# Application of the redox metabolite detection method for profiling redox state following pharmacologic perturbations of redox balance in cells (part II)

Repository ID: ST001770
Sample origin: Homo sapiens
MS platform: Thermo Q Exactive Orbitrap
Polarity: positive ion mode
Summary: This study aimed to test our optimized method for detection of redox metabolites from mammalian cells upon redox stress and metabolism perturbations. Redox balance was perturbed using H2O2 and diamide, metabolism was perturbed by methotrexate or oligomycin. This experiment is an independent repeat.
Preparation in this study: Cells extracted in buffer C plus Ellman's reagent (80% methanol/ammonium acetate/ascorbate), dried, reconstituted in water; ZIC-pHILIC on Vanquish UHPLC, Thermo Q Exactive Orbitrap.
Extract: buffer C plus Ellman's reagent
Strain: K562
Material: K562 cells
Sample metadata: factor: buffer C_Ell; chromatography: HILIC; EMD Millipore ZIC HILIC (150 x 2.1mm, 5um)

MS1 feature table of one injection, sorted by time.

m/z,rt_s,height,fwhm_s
238.227,192,8.0e4,13
708.510,192,7.6e4,9
731.540,192,7.3e4,13
186.196,192,6.8e4,11
339.263,195,8.4e5,51
290.123,195,6.5e5,15
338.341,195,6.5e5,85
482.905,195,5.1e5,24
272.112,195,2.3e5,26
464.373,195,1.9e5,62
285.199,195,1.8e5,51
194.117,195,1.4e5,62
199.169,195,1.2e5,47
498.879,195,1.2e5,21
126.066,195,1.1e5,13
752.554,195,8.6e4,13
183.149,195,8.4e4,19
130.086,195,7.9e4,15
266.138,195,7.2e4,9
219.195,195,7.2e4,11
289.248,195,5.6e4,9
84.509,197,6.5e5,9
202.180,197,5.9e5,85
113.071,197,2.9e5,11
244.154,197,2.7e5,13
504.887,197,1.9e5,19
314.195,197,1.5e5,26
421.335,197,1.4e5,34
383.399,197,1.1e5,19
312.227,197,1.0e5,11
279.133,197,9.8e4,13
179.107,197,7.7e4,13
269.138,199,3.0e5,32
147.076,199,1.3e5,17
664.460,199,1.0e5,32
172.097,199,9.7e4,30
820.618,199,6.8e4,11
437.345,199,6.5e4,11
561.473,199,6.2e4,9
149.117,199,6.1e4,11
204.123,201,1.8e5,26
191.114,201,1.1e5,9
162.076,201,9.1e4,24
158.096,201,7.8e4,24
173.103,203,6.2e5,15
234.133,203,4.1e5,21
264.202,203,3.0e5,17
414.168,203,2.2e5,24
236.171,203,1.6e5,13
244.190,203,1.5e5,62
127.039,203,1.1e5,13
675.541,203,6.6e4,9
507.976,205,2.0e5,34
340.267,205,1.8e5,54
391.072,205,1.2e5,17
252.053,205,1.1e5,9
513.356,205,1.0e5,28
911.851,205,9.5e4,9
281.294,205,8.8e4,28
328.011,205,6.9e4,9
705.523,205,6.9e4,9
147.091,205,6.5e4,11
284.196,207,9.7e5,58
84.509,207,5.1e5,34
152.047,207,4.6e5,83
472.915,207,3.6e5,19
448.362,207,2.9e5,62
217.121,207,1.7e5,9
273.184,207,1.4e5,9
153.066,207,1.4e5,13
132.102,207,1.4e5,24
154.061,207,1.2e5,19
331.108,207,1.1e5,19
460.268,207,1.0e5,28
158.117,207,1.0e5,24
177.113,207,1.0e5,47
111.092,207,9.2e4,26
438.378,207,8.4e4,30
611.183,207,6.2e4,9
375.097,210,7.2e5,24
709.195,210,2.7e5,32
803.040,210,2.2e5,17
286.103,210,1.4e5,11
474.378,210,1.0e5,28
233.149,210,8.0e4,11
304.247,210,7.2e4,21
310.129,212,2.2e5,28
910.847,212,2.0e5,26
378.149,212,2.0e5,23
399.126,212,1.7e5,15
285.132,212,7.0e4,9
87.510,212,6.0e4,9
137.046,214,6.3e5,17
170.073,214,5.6e5,9
599.056,214,3.8e5,23
139.050,214,3.3e5,17
167.081,214,2.4e5,32
245.149,214,1.7e5,23
170.071,214,1.6e5,15
576.409,214,1.6e5,41
